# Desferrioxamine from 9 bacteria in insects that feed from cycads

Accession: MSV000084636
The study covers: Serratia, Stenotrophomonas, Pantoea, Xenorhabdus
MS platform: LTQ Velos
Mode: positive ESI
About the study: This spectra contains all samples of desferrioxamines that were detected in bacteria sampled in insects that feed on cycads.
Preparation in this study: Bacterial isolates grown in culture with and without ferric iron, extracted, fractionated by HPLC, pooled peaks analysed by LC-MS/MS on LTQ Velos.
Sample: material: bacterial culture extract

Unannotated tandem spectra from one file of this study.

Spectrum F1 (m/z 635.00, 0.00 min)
abundant (>25%) | 617.1239	341.1072	314.1235
less abundant (5-25%) | 427.1324	618.0679	536.0515	599.1201	571.1104
low abundance (<5%) | 520.0892	488.0892	244.0460	419.1013	478.9740	391.1414	217.0099	296.1442	392.0633	591.0529	605.0067	517.9494	405.0715	409.1891	522.0795	607.1699	521.0566	537.9728

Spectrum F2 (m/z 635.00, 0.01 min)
abundant (>25%) | 617.1369	341.1261	314.1142
less abundant (5-25%) | 427.1211	618.0605	571.1170
low abundance (<5%) | 599.1213	488.0964	536.0372	244.0732	217.0302	419.1088	520.1058	478.9901	391.1401	296.0898	392.0634	591.0624	409.1676

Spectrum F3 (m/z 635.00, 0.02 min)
abundant (>25%) | 617.1001	341.1100	314.0795
less abundant (5-25%) | 427.1190	618.0294	571.0977	536.0410	599.0790
low abundance (<5%) | 520.0878	244.1185	478.9714	488.0761	216.9892	419.1191	391.1230	392.0491	296.0860	591.0472	522.0477	607.2075	439.1013	405.0858	521.0118	526.1409	423.0842	409.1617	538.0750

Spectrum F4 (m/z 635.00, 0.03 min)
abundant (>25%) | 617.0959	341.1116	314.1011
less abundant (5-25%) | 427.1199	618.0112	599.0747
low abundance (<5%) | 571.1034	488.0847	419.1095	520.0658	536.0435	244.0456	216.9843	478.9795	296.0576	391.1210	392.0694	607.1550	589.0596	591.0392	409.1962

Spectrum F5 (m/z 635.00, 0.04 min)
abundant (>25%) | 617.1240	341.1067	314.1013
less abundant (5-25%) | 427.1298	618.0789	599.1001
low abundance (<5%) | 571.0753	488.0894	536.0351	244.0284	520.0948	419.0976	217.0019	478.9873	391.1068	296.0621	392.0663	409.1226	607.1359	591.0925

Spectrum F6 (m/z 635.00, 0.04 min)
abundant (>25%) | 617.1086	341.1121	314.1005
less abundant (5-25%) | 427.1332	618.1442	571.0918	536.0404	520.0903
low abundance (<5%) | 599.0956	478.9790	244.0276	488.0844	391.1112	217.0124	392.0760	419.1062	296.0844	591.0350	607.2405	405.0987	439.1998	520.9958	526.0429	522.0205	490.0819	409.1552	589.0443	480.0332	324.1308

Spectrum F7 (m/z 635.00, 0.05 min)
abundant (>25%) | 617.0932	341.0908	314.0977
less abundant (5-25%) | 427.1193	618.0354	571.0906	536.0241	520.1111	478.9781	244.0287
low abundance (<5%) | 599.0593	391.1110	488.0992	591.0389	392.0446	216.9868	419.1008	538.0514	405.0424	521.9741	607.1139	520.9910	605.0231	296.0660	518.0054	490.0523	439.1021	324.0522	526.0198	540.9529	409.1188	480.0842	589.0342	489.0039	516.1318	423.1113

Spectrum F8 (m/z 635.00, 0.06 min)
abundant (>25%) | 617.0831	341.0941	314.0830
less abundant (5-25%) | 427.1219	618.0260	571.0500	536.0442	599.0553
low abundance (<5%) | 520.1078	478.9696	488.0775	244.0327	216.9776	419.0962	391.1245	392.0590	591.0381	607.0660	296.0576	405.0644	521.0029	522.0151	537.9984	409.1078	439.1179	423.0305	526.0215	589.0648	516.0587

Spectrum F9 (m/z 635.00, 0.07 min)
abundant (>25%) | 617.0801	341.0975	314.0980
less abundant (5-25%) | 427.1000	618.0151	571.0950	536.0250
low abundance (<5%) | 599.0696	478.9514	520.1141	244.0531	488.0949	217.0126	419.0969	392.0608	391.1178	296.1067	591.0309	607.1298	405.0725	516.0535	589.0717	520.9982	480.0422

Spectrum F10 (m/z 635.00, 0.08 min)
abundant (>25%) | 617.0801	341.0862	314.0834
less abundant (5-25%) | 427.0971	618.0341	571.0737	536.0338
low abundance (<5%) | 520.0879	599.0707	244.0039	488.0588	216.9872	478.9430	419.0825	391.1161	392.0350	296.1356	607.0992	405.0554	591.0696	439.0779	516.0428	522.0126	409.1300

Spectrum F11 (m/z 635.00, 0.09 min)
abundant (>25%) | 617.0981	341.0819	314.0653
less abundant (5-25%) | 427.1024	618.0352	571.0956	536.0405	520.0776	244.1203	478.9501
low abundance (<5%) | 599.0899	392.0535	391.1874	488.1017	405.0751	591.0500	521.9850	419.0508	341.6868	296.0420	605.0796	217.0752	520.9755	538.0367	607.1984	551.8236	480.0247	439.1081	518.0803	324.0178	423.0942	540.9017	526.0332	589.0634	553.0044	409.1005

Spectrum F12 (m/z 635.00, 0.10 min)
abundant (>25%) | 617.1308	341.1172	314.1097
less abundant (5-25%) | 427.1308	618.0459	571.1030
low abundance (<5%) | 599.1135	488.1011	536.0480	419.0928	520.1078	217.0198	244.0351	478.9716	391.1524	296.0713	392.0675	409.1570	607.1650	591.0829	521.0087

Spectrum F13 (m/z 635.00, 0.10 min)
abundant (>25%) | 617.1006	341.1176	314.1018
less abundant (5-25%) | 427.1153	599.0828	618.0480
low abundance (<5%) | 488.0838	571.1083	419.1028	217.0131	244.0300	520.0967	536.0217	478.9782	391.1230	296.0615	392.0852	409.1183

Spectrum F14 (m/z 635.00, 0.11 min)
abundant (>25%) | 617.1127	341.1201	314.1084
less abundant (5-25%) | 427.1165	618.0109	571.1205	599.0977
low abundance (<5%) | 536.0409	520.1002	488.1046	244.0474	479.0230	419.0984	217.0086	391.1273	296.0740	392.1506	409.1088	591.0527	423.0756	521.0147	439.1397	522.0375	589.1038

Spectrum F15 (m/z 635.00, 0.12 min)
abundant (>25%) | 617.0907	341.1149	314.0942
less abundant (5-25%) | 427.1184	618.0388	599.1027
low abundance (<5%) | 571.0878	488.0921	244.0426	536.0231	419.0958	216.9939	520.0946	478.9766	391.1397	296.0995	392.0443	607.1829	591.0459	409.2339	521.9978

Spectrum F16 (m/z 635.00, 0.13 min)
abundant (>25%) | 617.1057	341.1022	314.1066
less abundant (5-25%) | 427.1150	618.0187
low abundance (<5%) | 599.0794	571.0640	536.0637	488.0851	520.0914	244.0489	217.0153	419.0941	478.9574	391.1143	296.0861	392.0511	591.0372	607.0881	516.0450	439.0852

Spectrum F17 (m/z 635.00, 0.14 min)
abundant (>25%) | 617.0913	341.0923	314.1027
less abundant (5-25%) | 427.1226	618.0082	599.1092
low abundance (<5%) | 571.0999	536.0350	488.0983	244.0300	520.0916	419.1032	216.9940	478.9598	391.1245	296.0720	392.0549	409.1448	520.9664	591.0927	607.1447

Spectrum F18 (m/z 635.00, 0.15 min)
abundant (>25%) | 617.0941	341.1104	314.0886
less abundant (5-25%) | 427.1145	618.0094	571.0942	599.1029
low abundance (<5%) | 488.0735	520.1040	419.1063	536.0203	244.0149	478.9712	216.9988	391.1078	296.0763	392.0748	607.1335	439.1608	589.0309	591.0311	405.1142

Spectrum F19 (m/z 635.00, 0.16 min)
abundant (>25%) | 617.1039	341.1074	314.1097
less abundant (5-25%) | 427.1435	618.0262	571.1056	536.0742	599.0999
low abundance (<5%) | 488.1136	520.1305	244.0527	478.9912	419.1160	217.0102	391.1494	392.0347	296.1057	607.1881	591.0605	522.0220	439.1374	409.1342	405.0729	423.1754	538.0371

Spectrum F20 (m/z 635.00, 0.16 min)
abundant (>25%) | 617.0862	341.0898	314.0975
less abundant (5-25%) | 427.1206	618.0330
low abundance (<5%) | 599.0958	571.0682	520.0640	536.0246	488.0456	244.0128	419.0836	478.9564	216.9962	296.0898	392.1107	391.1147	607.1360	516.0581	409.1038	591.0404

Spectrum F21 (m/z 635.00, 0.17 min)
abundant (>25%) | 617.1002	341.1118	314.1040
less abundant (5-25%) | 427.1107	618.0228	571.0842	599.0942
low abundance (<5%) | 536.0239	244.0099	520.0916	488.1055	478.9859	419.1082	217.0035	392.0423	296.0859	391.1226	405.0858	591.0306	520.8907	607.1244	516.1593	423.0438	324.1908	522.0534

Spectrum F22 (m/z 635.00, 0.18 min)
abundant (>25%) | 617.0970	341.1064	314.0770
less abundant (5-25%) | 427.1237	618.0343	571.0757	536.0302	520.0743
low abundance (<5%) | 478.9667	599.0894	244.0241	488.0905	392.0422	216.9951	419.0760	391.1725	591.0631	296.0875	607.1317	405.0843	604.9473	526.1326	520.9611	324.0864	480.0942	423.0568	589.0447	538.0210	409.1367	521.9661	489.0337	439.1838	490.0683

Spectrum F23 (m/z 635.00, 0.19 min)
abundant (>25%) | 617.0809	341.0844	314.0909
less abundant (5-25%) | 427.1097	618.0239	571.0912	536.0475	244.1159	520.0972	478.9658
low abundance (<5%) | 599.0701	488.0559	216.9774	392.0583	419.0479	391.1327	296.0917	591.0371	521.9976	405.0536	521.0154	526.0145	607.1222	324.1009	439.0553	518.1161	604.9825	538.0537	423.0669	589.0627	409.1051	540.9425	490.0927	492.1034

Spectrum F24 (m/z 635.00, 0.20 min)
abundant (>25%) | 617.1032	341.1065	314.0884
less abundant (5-25%) | 427.1151	618.0378	599.1001
low abundance (<5%) | 571.0740	488.1001	244.0142	520.0771	419.0918	536.0229	478.9594	216.9862	391.1327	296.0872	392.0746	409.1372	607.1421	516.0352

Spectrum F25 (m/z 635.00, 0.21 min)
abundant (>25%) | 617.1130	341.1204	314.1048
less abundant (5-25%) | 427.1258	618.0386	571.1097	536.0558	520.1278	244.0442
low abundance (<5%) | 599.0939	479.0094	488.1223	391.1729	419.1211	392.0921	217.0012	591.0497	405.0971	296.0880	607.1486	439.1307	605.0619	518.0341	423.1750	522.0423	589.0332	521.0952	526.0518	324.0861	490.0891	492.1243	538.0958

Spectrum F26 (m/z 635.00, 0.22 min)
abundant (>25%) | 617.1041	341.1026	314.0922
less abundant (5-25%) | 427.1077	618.0219	571.0912	520.1010	536.0334
low abundance (<5%) | 599.1002	244.0302	488.0771	478.9384	217.0025	419.1177	391.1219	392.0449	296.1060	591.0485	607.1930	409.1935	520.9627	405.0378	423.0786	538.0349	521.9954

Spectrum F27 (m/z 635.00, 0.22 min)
abundant (>25%) | 617.0998	341.1091	314.0961
less abundant (5-25%) | 427.1050	618.0322	571.1019	536.0228	520.0872	599.1034
low abundance (<5%) | 244.0303	478.9568	488.0833	216.9967	391.1302	392.0493	419.1046	591.0712	296.0511	522.0042	405.0461	607.1931	537.9996	439.1159	423.0969	540.9178	324.0576	516.0569	489.0323	520.9985

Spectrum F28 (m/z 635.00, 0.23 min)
abundant (>25%) | 617.0878	341.1034	314.0822
less abundant (5-25%) | 427.1446	618.0316	571.0934	536.0447	520.1140
low abundance (<5%) | 244.0280	599.0657	478.9675	488.0954	419.1049	217.0492	391.1194	392.0641	591.0723	405.0710	522.0121	607.1416	589.0797	296.1244	439.1084	538.0730	520.9868	423.1180	324.0732	516.1644	477.9899	540.8912	518.0309	492.0931	409.1138

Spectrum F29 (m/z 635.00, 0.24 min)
abundant (>25%) | 617.1172	341.1098	314.1089
less abundant (5-25%) | 427.1304	618.0208	536.0442	571.0892	478.9976	520.0859	244.0393
low abundance (<5%) | 599.1155	405.0629	392.0724	591.0485	391.1343	488.1856	522.0021	217.0064	419.1401	480.0309	538.0461	518.0825	296.0828	607.1118	605.0432	439.1439	540.9644	521.0175	490.0781	526.0895	409.1628	478.0334	423.0927	324.1138	589.1036	492.0707

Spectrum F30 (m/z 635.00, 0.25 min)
abundant (>25%) | 617.0878	341.0878	618.0259	536.0206
less abundant (5-25%) | 314.0956	571.1053	427.1730	520.0693	478.9637	244.0086	591.0309	391.1075	392.1025	405.1045	480.0374
low abundance (<5%) | 518.0336	540.8981	490.0349	521.9894	521.0099	607.1735	538.0618	526.0677	599.1407	605.0073	488.1503	423.0859	419.1298	439.0910	553.0597	575.0077	546.0728	533.9830	551.9783	217.0016	535.0156

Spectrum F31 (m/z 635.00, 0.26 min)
abundant (>25%) | 617.0693	341.0569	536.0413	618.0155
less abundant (5-25%) | 571.0663	314.0877	427.1126	520.0549	591.0494	478.9875	244.0932	522.0355	405.0920	391.1237	538.0424	480.0220
low abundance (<5%) | 605.0836	520.9801	392.0555	490.0577	607.1609	540.9260	589.0735	599.1041	518.0256	551.9620	439.1414	423.0343	488.0781	341.6600	592.0038	573.1074	296.0490	526.0336	492.1169	575.0236

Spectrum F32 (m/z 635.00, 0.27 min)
abundant (>25%) | 617.1085	341.1049	314.0836
less abundant (5-25%) | 618.0576	427.1315	536.0535	571.1372	520.1235	244.0560	478.9973	599.1221
low abundance (<5%) | 392.0731	591.0942	391.1608	405.0721	538.0350	488.1063	522.1160	419.1214	605.0254	490.1037	520.9890	480.0710	423.1089	526.1074	217.0104	439.1157	607.1265	590.1351	341.7617	324.0715	518.0834	296.1304	540.9417	407.0861	377.0945

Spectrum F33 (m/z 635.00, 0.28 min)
abundant (>25%) | 617.0834	341.0759	536.0461	618.0020	314.0778	571.0714
less abundant (5-25%) | 427.1308	478.9593	520.0621	405.0462	591.0870	244.0275	392.0037	391.1069	538.0132	490.1082	604.9926
low abundance (<5%) | 540.8579	607.0914	599.0659	518.0193	480.0686	423.0903	521.1027	522.0294	488.1550	525.9823	551.9788	546.1084	575.1067	439.0326	245.0679	296.0946	589.0882	324.0938	535.0386

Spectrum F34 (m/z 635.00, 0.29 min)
abundant (>25%) | 617.1171	341.1144
less abundant (5-25%) | 618.0571	314.1122	536.0592	571.1309	427.1416	520.0918	478.9784	244.0433	591.0811	405.0940	391.1352
low abundance (<5%) | 392.1561	599.1002	538.0416	488.0854	607.1342	605.0524	518.0601	520.9622	526.0519	521.9994	419.1237	490.0884	480.0495	439.0926	217.0348	540.9073	575.0455	423.0935	589.1480	592.0802	492.1454	516.0930	573.0656

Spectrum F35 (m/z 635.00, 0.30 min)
abundant (>25%) | 617.0674	341.0700	314.0719
less abundant (5-25%) | 427.1160	617.9946	571.0666	536.0234	520.0881	244.1019	478.9600	392.0950
low abundance (<5%) | 599.0571	488.0605	391.0920	419.1026	217.0080	405.0345	296.0557	591.0022	526.0016	521.0184	521.9893	607.0615	538.0081	518.0487	605.0109	589.0186	324.1139	573.1567	480.0916	540.8325	492.1414	423.0869	245.0840	409.1203	490.1143

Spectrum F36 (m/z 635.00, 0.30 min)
abundant (>25%) | 617.1290	341.1202	314.1135
less abundant (5-25%) | 427.1438	571.1083	618.0791	536.0623	520.0978	244.0548	478.9903
low abundance (<5%) | 599.1027	391.1601	488.1071	392.0869	419.2071	217.0121	607.1959	591.0939	522.0217	296.1160	526.1000	405.0641	521.0495	605.0275	439.1178	490.1041	518.1615	589.1215	538.0464	409.2505	324.1016	540.9214	423.1354	480.0432	492.2235	575.0920

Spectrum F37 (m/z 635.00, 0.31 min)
abundant (>25%) | 617.1057	341.0843	536.0555	618.0210	571.0807
less abundant (5-25%) | 314.0818	427.2003	479.0004	520.1029	591.0515	392.0648	244.1001	521.9549	391.1639	538.0787	607.1053
low abundance (<5%) | 605.0815	405.1075	439.1664	540.8783	423.0796	521.0245	551.9197	599.0965	488.1170	526.1008	518.0623	575.0983	489.1135	553.1118	590.1432	492.0838	377.1201	480.0281	490.1497	589.1207

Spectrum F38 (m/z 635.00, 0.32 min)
abundant (>25%) | 617.1012	536.0515	341.0723	618.0189	571.1295
less abundant (5-25%) | 405.0469	314.0449	427.1000	591.0764	520.0629	518.1539	479.0578	521.9637	538.1328	392.0750	540.8384	391.1917	607.0723	480.0873	490.0374
low abundance (<5%) | 423.1282	605.0751	521.0027	439.0510	244.0726	552.1033	488.1673	599.1554

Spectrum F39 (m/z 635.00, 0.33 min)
abundant (>25%) | 617.1144	341.1017	536.0646	618.0808	571.1267	314.1032
less abundant (5-25%) | 427.2083	520.1281	522.0462	405.0695	591.1497	391.2059	479.0452	392.0515	244.0335	538.1606	490.1743	540.8772	575.1307	520.9778	518.0901
low abundance (<5%) | 605.0823	480.1578	546.0714	599.1199	439.0966	526.0452	492.1617	423.1350	489.2267	573.2233	607.0923	592.0799	589.0408	377.1573	548.1838

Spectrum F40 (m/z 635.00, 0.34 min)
abundant (>25%) | 617.1221	341.1135	536.0327	618.0444	571.1187	314.1648
less abundant (5-25%) | 591.0248	479.0464	520.0717	405.0602	522.0410	427.2378	518.0557	391.1308	538.0186	540.9834	244.0323	480.1005	392.0898	490.0430	605.0105	607.0425	526.0280	555.0858	423.0620	439.1868	507.0701
low abundance (<5%) | 521.0674	535.1030	592.0088	575.1719	546.1046	377.0761	217.0810	590.0670
